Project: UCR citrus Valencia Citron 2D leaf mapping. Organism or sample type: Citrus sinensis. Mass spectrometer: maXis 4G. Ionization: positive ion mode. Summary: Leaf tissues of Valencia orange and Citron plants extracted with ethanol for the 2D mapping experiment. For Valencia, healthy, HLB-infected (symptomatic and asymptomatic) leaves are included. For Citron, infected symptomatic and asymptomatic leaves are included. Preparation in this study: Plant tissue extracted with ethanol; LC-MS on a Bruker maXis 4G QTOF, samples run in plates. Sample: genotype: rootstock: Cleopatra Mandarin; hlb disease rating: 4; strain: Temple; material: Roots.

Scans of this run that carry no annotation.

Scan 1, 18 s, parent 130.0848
strong (>30%): 130.085
medium (5-30%): 84.080 112.086
weak (<5%): 85.082

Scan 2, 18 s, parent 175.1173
strong (>30%): 175.117
medium (5-30%): 128.105 129.017 116.067 114.054 157.012 139.000 128.070 158.092 156.101

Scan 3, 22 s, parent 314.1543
strong (>30%): 135.063 314.158 117.053 99.042
medium (5-30%): 121.064 145.104 149.063 136.066 153.056 137.076

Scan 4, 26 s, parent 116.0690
strong (>30%): 116.069
medium (5-30%): 99.047 93.031 99.007

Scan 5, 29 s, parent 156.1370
strong (>30%): 156.135 142.982
medium (5-30%): 83.014 106.993 124.997 114.966 153.037

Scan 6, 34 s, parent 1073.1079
strong (>30%): 152.105
medium (5-30%): 121.064 153.109

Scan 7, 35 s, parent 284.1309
strong (>30%): 152.054 145.045 85.028
medium (5-30%): 163.060 267.105 97.027 153.056 127.035 105.050 113.021

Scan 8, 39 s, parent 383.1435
strong (>30%): 383.141 203.075
medium (5-30%): 365.128 263.100 130.059 221.091 175.084 217.095 245.092 204.078

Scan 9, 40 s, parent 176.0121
strong (>30%): 176.012 129.049 160.075 165.025 165.982 152.025 146.055 168.038
medium (5-30%): 162.974 163.975

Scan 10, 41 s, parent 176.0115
strong (>30%): 158.001 125.000 150.012 157.961 137.033 115.050 116.976 160.075 158.991 138.952

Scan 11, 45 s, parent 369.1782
strong (>30%): 369.179 201.094 367.186
medium (5-30%): 177.050 187.106 327.160 354.882 351.170 151.043 158.095

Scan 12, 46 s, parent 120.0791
strong (>30%): 120.078
medium (5-30%): 96.994 97.024 78.982
weak (<5%): 103.050

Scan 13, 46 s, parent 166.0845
strong (>30%): 166.084 120.079
medium (5-30%): 121.081
weak (<5%): 143.995 149.058

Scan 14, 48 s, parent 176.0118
strong (>30%): 106.990 150.014 84.959 170.051 134.981 152.987 122.041 159.966 95.048 95.088

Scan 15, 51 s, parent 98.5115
strong (>30%): 95.011 87.006

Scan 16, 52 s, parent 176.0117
strong (>30%): 158.005 165.001 125.003 129.016 151.934 133.980 143.070 149.961 159.117 156.959

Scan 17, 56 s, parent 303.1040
strong (>30%): 303.104
medium (5-30%): 259.093 260.087 212.053 124.036 261.908 147.083 164.073 217.048 253.032

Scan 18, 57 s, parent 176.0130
strong (>30%): 158.967 176.012 166.958 139.039 157.015 151.934 157.939 158.004 156.961 149.008

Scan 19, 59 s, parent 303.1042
strong (>30%): 303.102 301.125
medium (5-30%): 259.092 253.263 299.069 259.138 173.072 182.994 156.071 178.133

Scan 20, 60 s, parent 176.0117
strong (>30%): 157.998 132.002 176.015 162.010 165.004
medium (5-30%): 158.083 122.018 138.954 164.977 166.025

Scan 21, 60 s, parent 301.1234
strong (>30%): 301.125
medium (5-30%): 203.064 149.010 239.943 141.131 228.027 107.041 119.061 201.073 289.062

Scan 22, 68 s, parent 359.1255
strong (>30%): 238.105
medium (5-30%): 105.031 137.057 239.109 147.039 200.098 265.068 148.043 165.051 227.117

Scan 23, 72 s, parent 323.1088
strong (>30%): 323.106
medium (5-30%): 299.087 255.052 85.026 149.088 229.084 127.057 213.067 237.079 303.055

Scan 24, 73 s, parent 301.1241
strong (>30%): 301.125
medium (5-30%): 215.051 205.082 81.071 222.070 242.068 182.078 207.029 288.189 147.072

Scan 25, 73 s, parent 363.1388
strong (>30%): 361.107 304.092 278.112 86.035
medium (5-30%): 205.074 178.045 317.115 275.107 305.094 206.045

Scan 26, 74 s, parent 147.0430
strong (>30%): 147.042
medium (5-30%): 119.046 125.975 130.102 136.053 136.960 91.056 136.942
weak (<5%): 124.007

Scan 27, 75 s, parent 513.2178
strong (>30%): 513.219 177.055
medium (5-30%): 351.163 217.046 511.142 175.118 293.059 145.026 510.202 353.084

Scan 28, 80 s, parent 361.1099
strong (>30%): 361.113
medium (5-30%): 105.033 317.121 359.124 359.177 359.073 187.054 301.040 292.040 123.044

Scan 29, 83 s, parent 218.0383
strong (>30%): 105.032
medium (5-30%): 169.000 195.021 106.037 206.981 211.013 134.993 202.080 161.014 132.979

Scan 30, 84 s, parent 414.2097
strong (>30%): 414.208 136.061 152.105
medium (5-30%): 412.092 121.063 412.143 174.072 177.055 396.202 412.201
